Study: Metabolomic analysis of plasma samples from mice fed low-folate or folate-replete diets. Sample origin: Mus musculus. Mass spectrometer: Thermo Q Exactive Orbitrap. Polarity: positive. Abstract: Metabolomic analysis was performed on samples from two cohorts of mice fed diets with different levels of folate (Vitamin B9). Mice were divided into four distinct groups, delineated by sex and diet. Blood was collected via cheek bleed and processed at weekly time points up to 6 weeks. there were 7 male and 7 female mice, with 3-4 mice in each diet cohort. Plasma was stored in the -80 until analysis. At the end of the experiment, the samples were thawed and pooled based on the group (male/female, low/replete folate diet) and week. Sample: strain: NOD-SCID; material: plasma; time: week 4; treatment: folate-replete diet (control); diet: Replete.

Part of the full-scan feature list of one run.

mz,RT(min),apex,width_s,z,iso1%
890.429,8.30,2.0e5,18,-,-
803.645,8.30,1.7e5,7,-,-
75.026,8.30,1.2e5,9,-,-
74.060,8.30,9.3e4,11,-,-
160.097,8.32,1.0e5,16,-,-
989.034,8.34,3.5e5,12,-,-
969.360,8.34,3.0e5,7,-,-
972.478,8.34,2.6e5,33,-,-
269.111,8.34,2.3e5,9,-,-
252.049,8.34,2.3e5,70,-,-
809.210,8.34,1.7e5,7,-,-
246.181,8.34,1.7e5,9,-,-
396.916,8.34,1.6e5,28,-,-
231.143,8.34,1.5e5,20,-,-
876.771,8.34,1.5e5,13,-,-
803.407,8.36,3.9e5,20,-,-
988.476,8.36,3.6e5,11,-,-
853.493,8.36,3.3e5,9,-,-
520.776,8.36,2.8e5,19,-,-
212.999,8.36,2.4e5,8,-,-
853.245,8.36,2.2e5,13,-,-
952.010,8.36,1.6e5,8,-,-
290.269,8.36,1.5e5,37,-,-
84.044,8.36,9.4e4,8,-,-
348.176,8.38,5.0e5,16,-,-
875.230,8.38,4.5e5,8,-,-
853.683,8.38,2.7e5,13,-,-
230.102,8.38,2.0e5,16,-,-
317.174,8.39,4.9e5,19,-,-
889.929,8.39,4.2e5,18,-,-
168.077,8.39,3.3e5,11,-,-
853.620,8.39,2.3e5,25,-,-
890.331,8.39,2.0e5,12,-,-
783.382,8.39,1.7e5,21,-,-
871.421,8.39,1.2e5,17,-,-
811.666,8.39,1.0e5,23,-,-
184.064,8.41,5.7e5,12,-,-
520.274,8.41,5.4e5,20,-,-
276.144,8.41,3.7e5,11,-,-
989.146,8.41,2.8e5,24,-,-
